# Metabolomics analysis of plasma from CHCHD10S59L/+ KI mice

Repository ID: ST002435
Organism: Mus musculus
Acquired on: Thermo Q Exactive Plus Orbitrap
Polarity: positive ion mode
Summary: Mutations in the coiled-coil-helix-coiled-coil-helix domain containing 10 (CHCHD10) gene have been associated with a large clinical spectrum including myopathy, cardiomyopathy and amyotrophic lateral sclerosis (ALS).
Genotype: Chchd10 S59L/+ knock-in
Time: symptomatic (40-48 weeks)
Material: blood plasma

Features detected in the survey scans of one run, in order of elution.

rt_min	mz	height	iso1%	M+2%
2.45	160.061	2.0e5	-	-
2.45	298.275	2.7e5	-	-
2.46	163.060	4.8e5	-	-
2.47	302.306	1.6e6	18	-
2.47	109.029	2.5e5	-	-
2.47	85.029	1.4e6	-	-
2.47	97.029	7.0e5	-	-
2.47	127.039	5.4e5	-	-
2.47	69.034	2.2e5	-	-
2.49	145.050	1.3e6	9	-
2.49	233.983	3.1e5	-	-
2.49	190.015	2.2e5	-	-
2.49	126.022	1.4e6	-	-
2.49	132.066	3.2e5	-	-
2.49	397.014	3.0e5	22	-
2.49	360.151	2.3e5	-	-
2.49	222.080	2.0e5	23	-
2.50	168.033	7.6e5	7	-
2.50	294.004	4.6e5	-	-
2.50	365.107	4.3e5	16	-
2.50	180.033	3.8e5	-	-
2.50	104.108	3.6e5	-	-
2.50	154.050	3.0e5	-	-
2.51	316.322	5.8e5	22	-
2.51	466.177	4.0e5	-	-
2.51	449.150	3.9e5	25	-
2.51	261.088	2.9e5	-	-
2.53	220.082	4.2e5	-	-
2.53	142.050	2.6e5	-	-
2.53	301.140	2.6e5	-	-
2.53	175.072	2.0e5	-	-
2.54	144.983	4.3e5	-	-
2.54	90.056	1.8e5	-	-
2.54	295.141	2.1e5	-	-
2.56	163.043	5.4e5	12	-
2.56	343.144	4.3e5	22	-
2.56	181.053	1.5e6	6	6
2.56	235.093	8.2e5	10	-
2.56	217.083	3.8e5	-	-
2.56	75.056	2.3e5	-	-
